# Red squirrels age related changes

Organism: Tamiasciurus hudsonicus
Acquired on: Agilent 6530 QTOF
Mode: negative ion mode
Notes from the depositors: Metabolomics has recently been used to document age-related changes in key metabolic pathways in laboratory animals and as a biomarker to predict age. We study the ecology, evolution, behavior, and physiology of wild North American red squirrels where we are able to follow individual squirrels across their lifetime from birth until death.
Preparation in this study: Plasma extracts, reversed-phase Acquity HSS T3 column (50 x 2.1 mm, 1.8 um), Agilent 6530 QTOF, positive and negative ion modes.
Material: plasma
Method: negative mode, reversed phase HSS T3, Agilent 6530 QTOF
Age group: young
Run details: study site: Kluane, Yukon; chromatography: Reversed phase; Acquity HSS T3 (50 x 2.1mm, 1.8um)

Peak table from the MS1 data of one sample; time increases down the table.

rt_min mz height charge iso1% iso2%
22.84 474.206 1.3e3 - - -
22.84 148.931 1.2e3 - - -
22.85 494.326 3.8e3 - - -
22.85 735.394 2.9e3 1 56 -
22.85 419.314 1.7e3 - - -
22.86 283.264 2.2e3 - - -
22.87 431.191 1.7e3 - - -
22.87 527.185 1.3e3 - - -
22.88 613.399 5.3e3 1 40 51
22.88 432.145 3.1e3 - - -
22.88 544.352 2.4e3 1 29 35
22.88 443.167 2.0e3 - - -
22.88 118.925 2.0e3 - - -
22.88 390.129 1.8e3 - - -
22.88 624.433 1.6e3 - - -
22.88 622.373 1.4e3 - - -
22.88 414.196 1.3e3 - - -
22.88 931.611 1.3e3 - - -
22.88 637.521 1.2e3 - - -
22.88 291.210 6.8e3 - - -
22.88 134.893 6.2e3 - - -
22.88 511.474 5.9e3 1 40 -
22.88 823.634 5.0e3 1 63 55
22.88 373.236 5.0e3 - - -
22.88 684.443 4.8e3 1 62 25
22.88 534.319 4.7e3 - - -
22.88 418.159 4.7e3 1 40 40
22.88 385.188 4.7e3 - - -
22.88 848.656 4.6e3 1 69 -
22.88 811.678 4.6e3 1 50 -
22.88 670.429 4.5e3 - - -
22.88 652.403 4.5e3 - - -
22.88 610.392 4.1e3 - - -
22.88 341.227 3.9e3 - - -
22.88 442.168 3.8e3 - - -
22.88 644.410 3.4e3 - - -
22.88 653.400 3.3e3 - - -
22.88 663.412 3.1e3 1 46 -
22.88 873.645 3.0e3 1 68 -
22.88 611.396 2.9e3 - - -
